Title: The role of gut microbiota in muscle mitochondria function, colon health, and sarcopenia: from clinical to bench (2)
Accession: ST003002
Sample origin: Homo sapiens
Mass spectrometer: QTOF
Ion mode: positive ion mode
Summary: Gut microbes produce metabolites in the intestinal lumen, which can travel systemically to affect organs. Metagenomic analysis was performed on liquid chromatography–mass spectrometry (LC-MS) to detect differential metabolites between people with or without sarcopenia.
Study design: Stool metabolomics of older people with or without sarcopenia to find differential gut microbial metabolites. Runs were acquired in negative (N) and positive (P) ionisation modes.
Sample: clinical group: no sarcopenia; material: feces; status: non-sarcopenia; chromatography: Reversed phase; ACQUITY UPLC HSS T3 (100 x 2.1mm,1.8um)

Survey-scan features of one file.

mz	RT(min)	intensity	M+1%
379.7	3.87	2.3e3	-
757.4	3.87	2.2e3	33
377.2	3.87	1.9e3	23
382.2	3.87	1.3e3	-
371.2	3.87	9.8e2	-
380.2	3.87	8.7e2	-
368.7	3.87	8.1e2	-
377.7	3.87	7.9e2	-
183.1	3.87	3.6e2	-
155.1	3.87	3.5e2	-
267.2	3.87	3.5e2	-
199.1	3.87	2.8e2	-
269.1	3.88	1.6e3	-
291.1	3.88	1.5e3	21
134.1	3.88	9.3e2	-
347.1	3.89	1.2e3	-
235.2	3.89	1.1e3	-
241.1	3.89	9.4e2	-
181.1	3.89	5.9e2	-
974.6	3.89	4.9e2	-
232.0	3.89	3.7e2	-
496.3	3.90	1.0e3	-
498.8	3.90	7.6e2	-
499.3	3.90	5.8e2	-
259.2	3.90	5.6e2	-
273.1	3.90	4.5e2	-
260.0	3.90	4.2e2	-
501.3	3.90	3.7e2	-
109.1	3.90	3.3e2	-
263.1	3.90	3.1e2	-
692.4	3.90	1.9e3	32
357.2	3.90	8.3e2	-
824.5	3.90	6.5e2	-
496.8	3.90	5.3e2	-
307.2	3.90	4.6e2	-
334.2	3.90	3.3e2	-
125.1	3.90	3.1e2	-
717.4	3.91	1.3e3	-
359.7	3.91	1.1e3	-
697.4	3.91	9.2e2	53
278.1	3.91	7.5e2	-
348.7	3.91	6.9e2	-
360.2	3.91	5.8e2	-
342.1	3.91	4.2e2	-
253.1	3.91	3.9e2	-
430.2	3.91	3.2e2	-
357.7	3.91	3.0e2	-
362.2	3.92	6.8e2	-
175.0	3.92	2.8e2	-
361.2	3.93	5.4e2	-
426.2	3.93	2.9e2	-
251.2	3.94	1.4e3	-
127.1	3.94	2.8e2	-
518.3	3.95	1.8e3	21
404.2	3.95	1.4e3	25
369.2	3.95	6.9e2	-
404.7	3.95	5.2e2	-
663.4	3.95	4.3e2	-
196.1	3.95	4.3e2	-
528.8	3.95	3.9e2	-
509.8	3.95	3.6e2	-
801.4	3.95	1.9e3	28
520.8	3.95	1.9e3	-
402.2	3.95	1.4e3	-
399.7	3.95	1.1e3	-
390.7	3.95	9.4e2	-
393.2	3.95	9.3e2	-
409.7	3.95	7.3e2	-
1018.6	3.95	7.2e2	48
240.1	3.95	6.1e2	-
523.3	3.95	5.9e2	-
1023.6	3.95	5.8e2	-
391.2	3.95	4.8e2	-
393.7	3.95	3.8e2	-
391.2	3.95	3.2e2	-
311.1	3.95	2.8e2	-
518.8	3.96	8.9e2	-
521.3	3.96	8.6e2	-
81.1	3.96	4.8e2	-
212.1	3.96	4.0e2	-
200.1	3.96	3.5e2	-
741.4	3.97	1.2e3	63
528.3	3.97	5.1e2	-
265.2	3.98	7.1e2	-
266.2	3.98	5.3e2	-
868.5	3.98	4.3e2	-
281.2	3.98	4.0e2	-
353.2	3.98	3.9e2	-
346.2	3.98	3.6e2	-
299.2	3.98	3.4e2	-
95.1	3.98	3.4e2	-
443.3	3.98	3.2e2	-
381.7	3.99	1.4e3	-
379.2	3.99	1.3e3	-
379.8	3.99	6.2e2	-
384.2	3.99	5.5e2	-
81.1	3.99	4.2e2	-
649.3	3.99	3.2e2	-
263.1	3.99	2.8e2	-
671.3	4.00	2.1e3	32
